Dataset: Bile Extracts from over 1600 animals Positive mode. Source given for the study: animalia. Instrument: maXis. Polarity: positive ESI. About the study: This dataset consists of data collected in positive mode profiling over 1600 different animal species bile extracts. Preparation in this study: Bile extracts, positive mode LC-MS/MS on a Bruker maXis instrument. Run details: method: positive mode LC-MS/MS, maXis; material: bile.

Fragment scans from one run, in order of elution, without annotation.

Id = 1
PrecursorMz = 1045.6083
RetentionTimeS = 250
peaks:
530.3122	60
516.2979	100
512.3041	137
499.2913	77
498.2878	266
496.2933	61
495.2946	194
494.2929	610
481.2790	128
480.2759	450
464.2755	205
463.2693	300
462.2657	1000
337.2533	144
//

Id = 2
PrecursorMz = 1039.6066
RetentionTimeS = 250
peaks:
530.3125	459
516.3013	480
512.3036	563
499.2940	213
498.2875	789
495.2953	275
494.2928	1000
482.2894	436
481.2774	212
480.2778	743
465.2839	239
464.2831	843
463.2695	267
462.2667	993
//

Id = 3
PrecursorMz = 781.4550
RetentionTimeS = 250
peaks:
512.2990	157
496.2956	108
495.3021	234
495.2834	223
494.2931	987
482.2921	183
480.2816	334
466.2775	120
465.2795	457
464.2817	1000
463.2627	112
462.2668	323
339.2629	103
156.0387	172
//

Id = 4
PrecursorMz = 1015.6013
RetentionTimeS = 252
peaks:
522.2854	74
516.2997	87
499.2907	78
498.2879	232
494.2930	86
482.2901	108
481.2815	128
480.2773	416
466.2812	63
465.2841	203
464.2804	628
463.2696	304
462.2662	1000
337.2530	155
//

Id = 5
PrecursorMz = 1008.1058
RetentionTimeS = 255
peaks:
999.6061	99
523.2884	89
522.2851	337
516.2968	122
500.2992	189
498.2855	231
483.2971	156
482.2929	512
480.2758	217
467.2842	100
466.2837	164
465.2853	328
464.2809	1000
462.2664	219
//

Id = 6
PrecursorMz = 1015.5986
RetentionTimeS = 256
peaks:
523.2884	70
522.2847	142
516.2947	72
499.2942	70
498.2851	255
482.2902	141
481.2817	104
480.2763	432
466.2832	87
465.2852	260
464.2806	765
463.2692	324
462.2656	1000
337.2518	169
//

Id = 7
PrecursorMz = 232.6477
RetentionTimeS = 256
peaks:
201.1669	115
187.1521	131
173.1358	115
161.1369	132
159.1218	246
147.1203	159
145.1040	203
135.1207	121
133.1065	118
126.0271	1000
119.0914	112
108.0173	141
107.0934	97
105.0748	153
//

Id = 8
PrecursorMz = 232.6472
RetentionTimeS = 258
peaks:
211.1476	82
187.1519	89
173.1363	126
161.1360	241
159.1201	232
147.1190	166
145.1060	147
133.1023	148
126.0273	1000
119.0906	124
108.0174	181
107.0904	95
105.0765	140
95.0916	100
//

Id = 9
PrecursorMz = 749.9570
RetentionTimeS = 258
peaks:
500.3023	25
483.2962	30
482.2914	120
467.2823	20
466.2827	96
465.2843	305
464.2813	1000
339.2692	39
201.1659	22
//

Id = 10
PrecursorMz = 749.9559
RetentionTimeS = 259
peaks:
500.3008	20
483.2937	34
482.2920	109
466.2835	89
465.2853	312
464.2812	1000
339.2684	37
201.1676	23
//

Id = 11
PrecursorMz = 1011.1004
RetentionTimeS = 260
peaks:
999.6076	85
523.2880	172
522.2831	562
516.2989	124
500.3004	159
499.2898	60
498.2861	243
483.2949	132
482.2908	420
480.2745	201
466.2821	117
465.2857	314
464.2815	1000
462.2656	299
//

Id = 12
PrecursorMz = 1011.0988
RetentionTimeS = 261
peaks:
999.5961	82
523.2868	189
522.2845	565
516.2992	135
501.3062	65
500.3014	174
498.2867	228
483.2955	129
482.2928	460
480.2766	207
466.2842	93
465.2844	316
464.2816	1000
462.2641	244
//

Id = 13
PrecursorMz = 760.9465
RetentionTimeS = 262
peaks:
524.2850	46
523.2881	152
522.2863	414
505.2706	57
504.2767	204
487.2668	65
486.2647	195
483.2953	44
482.2924	131
480.2783	50
466.2822	92
465.2850	288
464.2806	1000
462.2686	149
//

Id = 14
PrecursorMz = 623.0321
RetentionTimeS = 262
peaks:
623.0316	933
558.0175	342
541.0070	105
540.0059	1000
477.9878	399
475.9942	248
457.9836	77
455.9864	208
415.9743	145
413.9784	164
393.9708	247
351.9574	75
331.9543	124
289.9440	78
//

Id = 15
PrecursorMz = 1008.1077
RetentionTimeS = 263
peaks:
999.6033	117
523.2890	141
522.2856	611
516.2971	91
500.3013	205
498.2881	157
483.2951	159
482.2928	511
480.2774	130
467.2823	89
466.2852	196
465.2849	344
464.2807	1000
462.2680	147
//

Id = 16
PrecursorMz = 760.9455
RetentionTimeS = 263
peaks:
524.2880	57
523.2908	152
522.2842	475
505.2791	61
504.2736	192
487.2601	48
486.2617	172
483.2952	43
482.2922	161
480.2763	43
466.2842	85
465.2842	353
464.2815	1000
462.2696	132
//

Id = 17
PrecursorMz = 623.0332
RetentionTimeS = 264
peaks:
623.0320	1000
558.0179	365
541.0086	127
540.0056	992
477.9895	398
475.9928	221
457.9806	62
455.9870	217
415.9723	157
413.9767	132
393.9706	234
351.9617	99
331.9539	132
289.9439	81
//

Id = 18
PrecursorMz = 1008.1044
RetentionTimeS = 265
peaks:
999.6061	89
523.2880	162
522.2864	626
516.3000	76
500.3041	185
498.2864	122
483.2967	130
482.2924	418
480.2769	109
467.2839	81
466.2831	183
465.2846	328
464.2807	1000
462.2670	143
//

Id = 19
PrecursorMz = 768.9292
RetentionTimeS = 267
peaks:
538.2723	37
523.2914	44
522.2856	113
504.2778	82
502.2309	93
486.2563	50
483.2984	36
482.2965	109
466.2774	86
465.2855	312
464.2804	1000
464.1905	58
462.2729	48
339.2703	59
//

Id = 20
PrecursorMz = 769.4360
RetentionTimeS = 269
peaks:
523.2949	38
522.2828	168
504.2664	59
502.2269	75
486.2584	58
482.2974	65
466.2801	86
465.2870	290
465.2066	39
464.2823	1000
462.2720	35
339.2682	75
201.1662	34
175.1486	55
//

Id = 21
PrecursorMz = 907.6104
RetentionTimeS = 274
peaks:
466.2770	55
465.2844	90
464.2796	433
409.3140	98
408.3098	356
391.3014	57
390.2998	194
373.2902	180
372.2893	623
355.2823	244
354.2774	1000
338.2566	49
337.2531	240
319.2425	74
//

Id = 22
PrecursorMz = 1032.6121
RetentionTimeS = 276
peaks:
522.2849	51
500.3036	52
497.2917	30
483.2977	59
482.2924	196
480.2779	25
466.2836	91
465.2857	273
464.2827	1000
462.2654	36
418.3351	30
417.3362	84
399.3259	70
339.2651	30
//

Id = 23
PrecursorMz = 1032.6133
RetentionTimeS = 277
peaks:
522.2849	34
501.3065	23
500.3027	61
497.2934	28
483.2948	57
482.2903	200
466.2832	97
465.2851	313
464.2813	1000
462.2685	29
418.3391	36
417.3358	124
400.3272	29
399.3235	96
//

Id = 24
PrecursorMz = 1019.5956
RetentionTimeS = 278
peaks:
999.6092	37
952.6613	37
522.2863	48
501.3066	93
500.3034	238
498.2883	82
484.2909	51
483.2948	161
482.2916	462
480.2769	81
466.2839	112
465.2850	346
464.2820	1000
462.2686	95
//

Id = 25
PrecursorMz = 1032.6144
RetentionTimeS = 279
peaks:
953.6633	55
952.6570	89
934.6441	46
501.3051	71
500.3023	280
497.2938	90
484.2935	46
483.2966	150
482.2930	514
466.2829	83
465.2861	290
464.2817	1000
417.3363	143
399.3248	65
//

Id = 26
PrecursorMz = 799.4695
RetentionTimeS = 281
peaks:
533.3140	45
515.3029	52
499.2908	33
498.2952	123
497.2911	350
480.2852	80
479.2818	244
435.3430	54
419.3404	50
418.3385	297
417.3348	1000
400.3276	191
399.3254	692
381.3131	50
//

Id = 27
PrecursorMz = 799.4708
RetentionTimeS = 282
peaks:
533.3138	49
515.3030	75
499.2918	49
498.2954	150
497.2908	475
480.2849	114
479.2812	349
435.3463	59
419.3417	48
418.3390	314
417.3354	1000
400.3288	216
399.3248	708
381.3165	77
//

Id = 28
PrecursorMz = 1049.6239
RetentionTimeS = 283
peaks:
533.3132	217
516.2989	364
515.3048	212
500.3038	340
498.2903	582
497.2924	746
482.2938	586
480.2785	414
479.2830	324
465.2834	298
464.2813	1000
462.2681	362
417.3347	608
399.3224	265
//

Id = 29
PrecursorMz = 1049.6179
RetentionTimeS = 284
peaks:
516.3002	374
515.3047	224
500.3010	373
499.2934	255
498.2914	780
497.2916	917
482.2917	588
480.2792	475
479.2845	318
465.2833	341
464.2836	1000
462.2662	401
417.3351	582
399.3228	325
//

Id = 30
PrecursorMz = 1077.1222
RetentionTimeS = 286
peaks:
1008.6561	229
1007.6573	332
985.6703	321
555.2963	511
550.3397	241
533.3178	261
515.3000	234
498.2930	267
497.2920	1000
479.2799	352
475.3354	306
418.3393	224
417.3352	607
399.3269	342
//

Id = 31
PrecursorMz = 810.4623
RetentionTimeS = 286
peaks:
555.2930	322
498.2947	203
497.2935	625
479.2827	405
476.3446	280
475.3374	1000
470.3847	131
458.3337	100
457.3271	409
418.3371	217
417.3345	740
400.3257	189
399.3246	573
381.3118	95
//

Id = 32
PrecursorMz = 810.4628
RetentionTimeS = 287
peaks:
556.2965	121
555.2938	289
498.2953	183
497.2927	614
480.2844	113
479.2824	438
476.3433	263
475.3387	1000
457.3275	373
418.3399	236
417.3362	691
400.3275	196
399.3224	521
381.3151	111
//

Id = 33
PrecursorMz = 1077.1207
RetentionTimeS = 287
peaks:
1008.6688	185
1007.6488	323
985.6666	254
555.2943	492
550.3376	248
533.3166	284
515.3021	219
498.2931	360
497.2926	1000
479.2816	371
475.3411	385
457.3275	182
417.3351	558
399.3267	306
//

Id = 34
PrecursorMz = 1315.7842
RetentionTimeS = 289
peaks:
1065.6245	385
1033.6289	481
1032.6141	438
985.6730	335
967.6664	322
500.3076	501
498.2962	432
497.2882	1000
483.2904	303
482.2891	652
479.2747	358
464.2864	753
417.3396	346
399.3233	279
//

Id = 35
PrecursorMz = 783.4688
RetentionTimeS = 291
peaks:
498.2965	155
497.2933	411
482.2951	158
480.2748	114
479.2830	167
466.2782	74
465.2879	401
464.2812	1000
462.2493	65
418.3388	122
417.3380	340
400.3326	69
399.3206	304
381.3103	76
//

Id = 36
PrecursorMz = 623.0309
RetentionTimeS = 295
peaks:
623.0310	908
558.0167	334
541.0079	112
540.0067	1000
477.9889	420
475.9944	266
457.9843	77
455.9875	207
415.9725	155
413.9776	181
393.9702	220
351.9601	80
331.9517	125
289.9442	81
//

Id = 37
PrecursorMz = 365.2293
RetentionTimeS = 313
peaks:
365.2292	1000
265.1419	87
253.1112	50
243.1267	59
211.1401	70
195.1046	93
166.1378	49
156.0869	52
147.0925	80
143.0902	59
141.0804	53
111.0504	51
109.0696	50
104.0864	52
//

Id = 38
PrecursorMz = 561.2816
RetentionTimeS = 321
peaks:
561.2831	1000
526.2905	31
441.3369	41
366.3203	19
357.1988	18
231.0449	17
184.0739	23
160.9544	42
148.0087	47
144.9464	19
144.9247	17
143.9395	21
142.9427	365
141.0200	20
//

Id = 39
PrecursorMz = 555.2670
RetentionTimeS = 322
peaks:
555.2632	1000
537.2520	198
536.2390	93
519.2473	98
493.3455	63
476.3516	130
476.3235	103
475.3399	449
457.2971	156
255.2057	96
185.0752	85
151.0969	70
131.0663	68
119.0909	66
//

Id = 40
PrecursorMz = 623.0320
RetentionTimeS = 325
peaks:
623.0323	940
558.0167	342
541.0059	123
540.0058	1000
477.9896	399
475.9921	222
457.9858	71
455.9865	190
415.9687	139
413.9774	127
393.9695	214
351.9567	77
331.9545	110
289.9434	63
//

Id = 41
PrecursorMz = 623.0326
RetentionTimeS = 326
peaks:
623.0304	914
558.0158	335
541.0084	140
540.0057	1000
477.9885	434
475.9936	257
457.9849	80
455.9883	212
415.9730	154
413.9788	161
393.9701	242
351.9590	115
331.9529	128
289.9442	78
//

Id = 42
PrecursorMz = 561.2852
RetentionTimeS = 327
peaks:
561.2813	430
559.2670	34
528.3197	32
459.3209	22
442.3462	25
441.3358	90
441.3112	63
199.1569	27
184.0793	27
160.9510	38
144.9383	65
142.9429	1000
//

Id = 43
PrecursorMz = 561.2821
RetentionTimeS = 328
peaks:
561.2809	748
558.2849	29
463.2953	29
441.3309	128
441.2894	34
383.3289	28
257.2235	27
226.1064	24
160.9567	67
144.9385	135
143.9428	48
142.9756	27
142.9420	1000
109.1061	23
//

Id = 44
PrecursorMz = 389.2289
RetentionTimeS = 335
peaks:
370.2774	271
369.2775	1000
337.2491	385
254.2011	302
239.1799	431
227.1829	335
227.1437	531
213.1634	431
209.1383	274
199.1519	452
185.1399	408
183.1222	312
159.1217	333
133.1079	324
//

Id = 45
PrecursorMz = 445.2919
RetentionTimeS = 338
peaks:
445.2914	1000
443.2343	65
443.0683	57
427.3023	83
382.1039	62
296.1643	59
283.1287	64
223.1568	61
189.0305	65
184.0749	71
151.0690	58
145.1045	81
133.1010	63
95.0751	61
//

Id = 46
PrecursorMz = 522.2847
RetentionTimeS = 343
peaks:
520.3468	36
504.2740	28
502.3317	23
487.2693	29
486.2634	87
337.2677	29
258.1088	30
185.0783	59
184.0764	1000
148.0065	151
125.0013	27
105.1161	27
104.1130	133
//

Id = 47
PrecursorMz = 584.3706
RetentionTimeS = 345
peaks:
584.3707	275
582.3513	81
581.3538	61
581.2891	66
507.3047	61
184.0762	1000
181.0325	117
147.1176	68
125.0034	201
121.0684	42
109.1055	39
105.1143	88
104.1136	726
104.0760	70
//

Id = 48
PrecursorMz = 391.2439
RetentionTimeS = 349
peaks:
391.2437	1000
389.2074	68
331.1701	67
263.2114	68
259.1653	62
237.1689	59
193.1618	63
171.1248	71
149.0280	234
145.1034	64
126.0285	83
110.1070	70
109.0697	60
107.0462	79
//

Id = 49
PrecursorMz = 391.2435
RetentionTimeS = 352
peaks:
391.2441	1000
343.1789	36
325.1163	38
323.2185	41
273.1873	34
217.0670	41
201.1002	33
185.0636	33
181.1071	48
161.1381	33
121.1075	33
111.0542	35
105.0778	37
104.1125	36
//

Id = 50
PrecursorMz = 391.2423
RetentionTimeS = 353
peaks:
391.2410	1000
389.2356	89
227.1615	65
211.1207	51
200.0702	68
185.0610	108
185.0483	82
184.0790	51
149.0266	83
143.0892	64
131.0895	64
109.1085	54
98.1104	59
97.0749	52
//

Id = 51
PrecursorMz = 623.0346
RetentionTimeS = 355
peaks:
623.0317	946
558.0173	384
541.0087	116
540.0071	1000
477.9877	382
475.9930	201
457.9787	69
455.9831	228
415.9742	146
413.9778	139
393.9691	234
351.9611	99
331.9535	126
289.9443	76
//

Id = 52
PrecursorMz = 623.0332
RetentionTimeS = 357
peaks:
623.0315	949
558.0168	313
541.0131	141
540.0056	1000
477.9904	428
475.9948	272
455.9848	224
415.9716	156
413.9742	192
393.9702	221
351.9616	82
331.9525	149
289.9431	86
184.0734	79
//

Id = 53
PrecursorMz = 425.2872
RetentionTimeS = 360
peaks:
425.2842	1000
293.1461	48
277.0636	40
276.0943	47
184.0730	118
184.0257	45
181.0780	44
155.1161	54
155.0358	43
128.0704	46
126.0340	49
109.1079	88
107.1103	40
95.0919	40
//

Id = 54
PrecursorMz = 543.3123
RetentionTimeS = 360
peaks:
543.3132	199
486.2597	21
485.2617	74
369.2853	23
368.2837	222
367.2812	1000
104.1106	20
//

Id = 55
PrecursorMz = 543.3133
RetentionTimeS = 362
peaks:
543.3088	136
486.2668	107
485.2643	342
369.2849	36
369.2205	21
368.2833	239
367.2803	1000
339.2879	75
184.0762	55
146.9855	96
142.9442	35
104.1119	88
//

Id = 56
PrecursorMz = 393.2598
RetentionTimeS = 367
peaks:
393.2584	1000
391.2372	60
341.2141	23
252.1933	64
225.1612	34
218.0949	24
184.0699	34
175.1556	35
174.0954	24
171.1226	36
159.1143	24
149.0279	35
98.9666	23
97.1098	22
//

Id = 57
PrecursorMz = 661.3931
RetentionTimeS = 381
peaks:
573.2368	67
544.2655	81
487.3460	66
486.3672	252
485.3586	1000
485.2592	139
483.3468	67
477.3616	79
467.3460	132
337.2068	66
335.1180	111
319.2278	76
217.0315	189
184.0762	926
//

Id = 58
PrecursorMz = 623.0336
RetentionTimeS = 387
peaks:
623.0341	1000
558.0187	419
541.0010	123
540.0068	927
477.9890	348
475.9919	252
455.9897	190
415.9745	144
413.9761	180
393.9672	212
331.9520	126
319.2245	212
184.0765	224
165.0952	145
//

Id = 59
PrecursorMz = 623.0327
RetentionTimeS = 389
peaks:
623.0344	556
558.0153	164
540.0070	457
477.9902	227
455.9862	107
359.2116	115
325.2341	1000
322.7281	106
322.2260	428
320.2244	111
319.2241	479
217.1293	185
184.0762	113
165.0946	105
//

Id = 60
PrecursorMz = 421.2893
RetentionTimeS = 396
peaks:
421.2899	1000
419.2703	130
388.2038	46
321.1395	72
203.0451	37
184.0765	40
143.0769	40
129.0783	41
115.0455	36
//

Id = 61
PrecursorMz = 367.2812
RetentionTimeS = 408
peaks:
367.2796	1000
365.2416	92
343.1689	60
233.0362	65
184.0655	71
172.0963	70
151.1582	53
133.1079	94
119.0928	94
//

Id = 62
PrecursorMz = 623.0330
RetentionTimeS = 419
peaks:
623.0313	978
558.0129	393
541.0128	157
540.0042	1000
477.9896	387
475.9948	318
457.9811	84
455.9867	217
415.9712	180
413.9706	108
393.9704	250
351.9582	113
331.9518	160
289.9442	76
//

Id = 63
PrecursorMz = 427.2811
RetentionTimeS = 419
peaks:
427.2815	1000
425.3305	61
425.2713	130
425.2307	82
395.2493	55
287.2443	55
235.1683	50
230.1945	48
184.0760	78
174.1395	60
161.1196	52
141.0983	55
117.0797	47
104.1118	52
//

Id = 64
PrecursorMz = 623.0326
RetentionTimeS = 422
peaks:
623.0348	1000
558.0168	302
541.0027	113
540.0057	934
477.9881	380
475.9957	210
457.9826	65
455.9841	206
415.9699	135
413.9727	173
393.9703	221
351.9584	92
331.9550	94
329.9623	71
//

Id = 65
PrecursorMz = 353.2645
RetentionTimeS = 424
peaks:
353.2658	1000
332.2271	71
332.1807	108
331.2170	196
331.1567	57
326.1442	56
205.0929	62
184.0722	82
180.1027	62
179.1200	55
179.0990	66
133.1024	59
110.0704	55
95.0906	87
//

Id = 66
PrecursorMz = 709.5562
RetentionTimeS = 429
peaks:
707.4400	32
381.2905	32
380.2837	210
380.2265	24
379.2809	959
355.2712	32
354.2675	232
353.2645	1000
184.0754	33
//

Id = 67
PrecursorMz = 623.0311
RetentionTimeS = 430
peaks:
623.0328	1000
621.3796	80
558.0167	398
541.0075	113
540.0041	981
477.9882	375
475.9955	250
455.9871	226
415.9758	188
413.9759	174
393.9667	249
351.9595	86
331.9512	122
289.9449	91
//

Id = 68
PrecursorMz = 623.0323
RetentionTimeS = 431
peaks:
623.0302	971
558.0159	328
541.0081	104
540.0061	1000
477.9903	368
475.9916	211
457.9779	73
455.9849	181
415.9759	133
413.9783	187
393.9698	250
351.9572	115
331.9560	118
289.9447	90
//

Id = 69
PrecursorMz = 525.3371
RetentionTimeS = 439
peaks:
525.3367	1000
523.3720	19
523.3363	24
523.2964	22
493.2903	22
486.2578	25
313.2744	54
269.0993	24
241.1050	34
214.0775	20
213.0754	109
163.0356	30
148.0048	30
121.0708	21
//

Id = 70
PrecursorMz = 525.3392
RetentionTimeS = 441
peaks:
525.3409	1000
523.3708	94
523.3443	77
465.3095	54
341.3020	122
339.2890	59
337.1963	52
241.0996	103
233.0962	50
213.0770	104
213.0564	53
189.0062	60
148.0077	169
107.0937	51
//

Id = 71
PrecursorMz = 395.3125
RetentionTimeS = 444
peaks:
395.3179	223
393.2898	53
393.2500	53
267.1708	33
265.2769	42
264.2688	469
264.2199	59
185.0804	80
185.0634	35
184.0762	1000
136.1423	35
125.0057	136
121.1016	33
95.0930	49
//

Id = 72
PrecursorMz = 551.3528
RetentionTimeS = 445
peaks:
551.3545	1000
549.3856	68
549.3403	157
549.2808	30
533.3887	30
507.3493	34
475.3327	33
357.3248	32
339.2757	34
313.2821	35
241.1032	48
213.0732	72
184.0749	44
163.0380	49
//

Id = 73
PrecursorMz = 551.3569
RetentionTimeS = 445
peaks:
551.3536	1000
549.3380	105
375.3197	28
339.2858	29
313.2730	45
241.1083	86
214.0796	34
213.0713	117
184.0768	56
163.0394	38
159.0860	27
148.1251	36
133.0361	26
123.0433	32
//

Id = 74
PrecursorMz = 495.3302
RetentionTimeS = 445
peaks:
495.3258	1000
493.3112	167
462.2800	60
399.3034	80
311.2570	98
306.0327	57
285.2391	59
263.1797	61
209.1362	65
201.1619	66
197.1402	60
184.0753	131
126.0227	61
125.0713	76
//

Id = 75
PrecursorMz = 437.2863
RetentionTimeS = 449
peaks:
437.2851	1000
435.2837	51
341.3034	76
314.2576	117
313.2734	117
301.1979	50
227.1475	53
155.0142	71
133.1076	50
123.0852	74
113.1029	49
98.9938	54
95.0961	54
//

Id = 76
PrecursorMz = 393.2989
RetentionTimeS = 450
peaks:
265.2771	116
265.2412	37
264.2673	375
237.2541	26
216.1551	23
199.1641	24
185.0800	80
184.0771	1000
181.0587	23
149.1017	24
149.0095	22
125.0048	76
114.0886	24
98.9958	41
//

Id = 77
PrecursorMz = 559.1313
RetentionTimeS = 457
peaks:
559.1307	1000
557.3204	14
357.0782	16
357.0505	12
356.0579	12
327.2178	10
301.0672	13
300.0744	11
249.1025	12
227.0406	10
225.0595	20
163.1084	11
160.0589	9
145.1067	13
//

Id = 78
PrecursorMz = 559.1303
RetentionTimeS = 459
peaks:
559.1287	1000
557.3465	46
431.2683	41
417.2987	51
359.2502	39
341.2520	44
301.1238	46
271.2380	39
249.1058	48
245.1446	56
225.0623	41
223.0651	54
221.0795	42
123.1248	41
//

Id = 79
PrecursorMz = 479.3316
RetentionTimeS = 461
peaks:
479.3266	1000
477.3993	50
477.3049	148
341.2854	68
339.2912	50
313.2798	159
229.1634	52
223.1041	62
197.0192	54
195.0993	64
181.0918	53
143.0892	50
121.0579	51
95.0932	54
//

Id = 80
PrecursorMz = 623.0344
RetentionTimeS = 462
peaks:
623.0315	791
558.0155	355
541.0037	121
540.0071	1000
477.9872	384
475.9933	231
457.9834	93
455.9864	237
415.9729	178
413.9755	143
393.9716	268
351.9578	124
331.9529	104
289.9449	84
//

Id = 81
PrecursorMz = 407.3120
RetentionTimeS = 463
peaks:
407.3116	1000
405.3105	38
405.2142	57
369.3098	39
264.2653	144
225.1645	53
201.1642	39
201.0162	43
189.1479	34
184.0752	350
134.1076	38
131.0869	49
121.1100	40
97.0998	36
//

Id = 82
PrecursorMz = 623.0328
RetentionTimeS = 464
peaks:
623.0327	1000
621.4029	100
558.0171	352
557.9624	99
541.0103	170
540.0052	890
477.9917	408
475.9959	256
455.9880	174
415.9741	173
413.9790	112
393.9702	288
351.9611	101
331.9549	128
//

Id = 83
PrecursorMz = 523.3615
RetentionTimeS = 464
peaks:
523.3589	1000
521.3982	101
521.3228	178
486.2623	81
339.2864	106
313.2742	80
239.1286	77
211.1021	60
209.0863	61
207.0741	58
184.0757	60
148.0048	158
140.0696	144
119.0926	100
//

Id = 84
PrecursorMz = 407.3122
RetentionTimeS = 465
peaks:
407.3149	1000
405.3068	51
265.2728	57
264.2703	180
247.2392	42
191.1456	51
186.1276	46
185.0794	49
184.0745	436
184.0411	60
173.1458	41
163.1096	50
125.0064	110
104.1201	45
//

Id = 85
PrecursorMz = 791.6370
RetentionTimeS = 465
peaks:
789.4757	21
409.3199	43
408.3155	270
407.3109	1000
186.0806	28
185.0802	63
184.0762	579
//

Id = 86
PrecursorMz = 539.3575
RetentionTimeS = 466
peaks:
539.3556	1000
537.3666	154
537.2942	67
536.3591	46
520.2736	37
484.2420	34
313.2695	93
261.1071	35
256.2700	33
231.0992	32
227.0880	244
195.0663	61
148.0143	59
107.0902	44
//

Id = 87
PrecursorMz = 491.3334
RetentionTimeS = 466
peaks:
491.3373	1000
489.3351	63
429.2115	56
339.2995	73
281.1718	59
271.0511	62
209.0746	55
207.1077	109
164.1184	65
153.0629	98
149.1386	67
131.0909	54
109.1031	51
//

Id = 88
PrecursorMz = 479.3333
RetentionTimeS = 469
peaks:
479.3337	1000
477.3373	53
446.3123	40
445.4377	40
389.2325	49
314.2851	40
313.2691	75
263.1862	49
241.1998	40
186.9539	39
167.0700	79
165.0865	43
109.1036	42
95.0922	52
//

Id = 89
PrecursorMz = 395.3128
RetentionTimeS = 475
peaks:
395.3102	53
333.2077	32
266.2758	55
265.2715	200
264.2658	640
264.1900	51
241.1665	31
185.0770	109
184.0740	1000
126.0075	33
125.0050	173
124.9624	34
//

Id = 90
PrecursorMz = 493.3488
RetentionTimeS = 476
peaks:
493.3505	1000
491.3001	131
316.2755	44
314.2726	51
313.2759	98
313.2514	78
265.1469	59
195.0679	47
184.0804	91
181.0787	133
151.1118	45
121.1085	44
109.1136	67
95.0947	60
//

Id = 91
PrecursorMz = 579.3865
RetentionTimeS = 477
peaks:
579.3881	1000
577.3800	364
577.2991	71
443.3152	66
323.1478	92
297.1785	93
295.1521	82
285.2359	72
268.1244	90
267.1699	69
267.1232	367
265.1065	141
241.1102	103
241.0914	87
//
